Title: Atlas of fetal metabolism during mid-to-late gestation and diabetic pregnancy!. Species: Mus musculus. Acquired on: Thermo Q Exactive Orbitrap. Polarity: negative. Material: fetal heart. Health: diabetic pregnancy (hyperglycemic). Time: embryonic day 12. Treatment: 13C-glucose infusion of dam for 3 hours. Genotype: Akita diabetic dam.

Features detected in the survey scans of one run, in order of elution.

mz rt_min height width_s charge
219.076 4.31 5.4e4 29 -
78.994 4.31 3.6e4 26 -
346.117 4.31 2.4e4 19 -
159.028 4.31 2.4e4 33 -
229.092 4.31 2.4e4 19 -
114.018 4.31 2.3e4 190 -
122.071 4.31 2.3e4 36 -
248.056 4.31 2.3e4 23 -
231.122 4.31 1.9e4 45 -
310.128 4.31 1.9e4 60 -
116.034 4.36 2.1e5 61 -
396.070 4.36 1.3e5 13 -
185.080 4.36 1.3e5 42 -
226.082 4.36 1.2e5 36 -
372.103 4.36 1.2e5 13 -
197.021 4.36 6.1e4 26 -
181.016 4.36 4.5e4 20 -
166.060 4.36 3.8e4 71 -
374.155 4.36 2.8e4 13 -
249.148 4.36 2.1e4 127 -
207.076 4.42 1.9e5 29 1
193.070 4.42 1.1e5 36 -
270.101 4.42 1.1e5 36 -
130.069 4.42 6.7e4 36 -
184.932 4.42 3.0e4 150 -
150.016 4.42 2.1e4 29 -
291.039 4.42 1.9e4 26 -
197.080 4.42 1.7e4 39 -
308.072 4.47 1.1e5 20 -
348.089 4.47 6.7e4 42 -
130.080 4.47 3.9e4 20 -
196.071 4.47 3.3e4 36 -
142.994 4.47 2.6e4 45 -
286.089 4.47 2.4e4 39 -
467.222 4.47 2.1e4 22 -
182.949 4.47 1.9e4 73 -
100.002 4.47 1.8e4 124 -
339.121 4.47 1.7e4 23 -
236.979 4.53 4.9e4 19 -
309.067 4.53 3.9e4 16 -
302.034 4.53 3.4e4 19 -
267.082 4.53 2.3e4 19 -
185.091 4.53 2.3e4 39 -
311.073 4.53 2.0e4 13 -
157.060 4.53 1.2e4 29 -
220.092 4.58 2.0e5 26 1
280.077 4.58 1.9e5 22 1
152.008 4.58 1.9e5 29 -
328.098 4.58 1.6e5 16 -
300.119 4.58 7.3e4 29 -
283.087 4.58 5.6e4 19 -
251.031 4.58 5.6e4 29 -
123.987 4.58 4.5e4 26 -
444.197 4.58 4.3e4 38 -
205.081 4.58 3.7e4 16 -
350.080 4.58 3.6e4 16 -
161.092 4.58 3.3e4 16 -
231.097 4.58 3.1e4 26 -
239.051 4.58 3.1e4 23 -
235.952 4.58 2.9e4 32 -
142.086 4.58 2.2e4 67 -
130.105 4.58 2.2e4 19 -
373.090 4.58 2.0e4 13 -
476.190 4.58 2.0e4 13 -
162.938 4.58 1.9e4 13 -
180.029 4.58 1.9e4 23 -
399.078 4.58 1.8e4 19 -
281.061 4.58 1.7e4 13 -
311.099 4.58 1.6e4 23 -
149.059 4.58 1.5e4 19 -
143.990 4.58 1.4e4 16 -
130.094 4.58 1.4e4 19 -
103.013 4.64 2.5e5 32 1
160.096 4.64 2.4e5 35 -
158.117 4.64 2.1e5 39 1
281.098 4.64 2.0e5 23 1
239.986 4.64 5.9e4 23 -
101.979 4.64 4.8e4 26 -
265.103 4.64 4.2e4 23 -
310.095 4.64 4.0e4 39 -
349.084 4.64 3.1e4 16 -
213.011 4.64 2.7e4 26 -
341.118 4.64 2.6e4 23 -
320.083 4.64 2.3e4 19 -
131.083 4.64 2.2e4 32 -
264.108 4.69 1.9e5 35 1
179.065 4.69 8.0e4 32 -
130.101 4.69 5.9e4 32 -
130.040 4.69 4.7e4 39 -
184.096 4.69 4.0e4 35 -
151.024 4.69 3.5e4 26 -
148.049 4.69 3.3e4 32 -
130.090 4.69 3.1e4 29 -
145.969 4.69 2.3e4 23 -
257.088 4.69 2.0e4 29 -
184.892 4.69 1.5e4 38 -
156.011 4.74 2.3e5 32 -
201.112 4.74 1.5e5 49 -
157.015 4.74 9.0e4 32 -
250.067 4.74 5.4e4 26 -
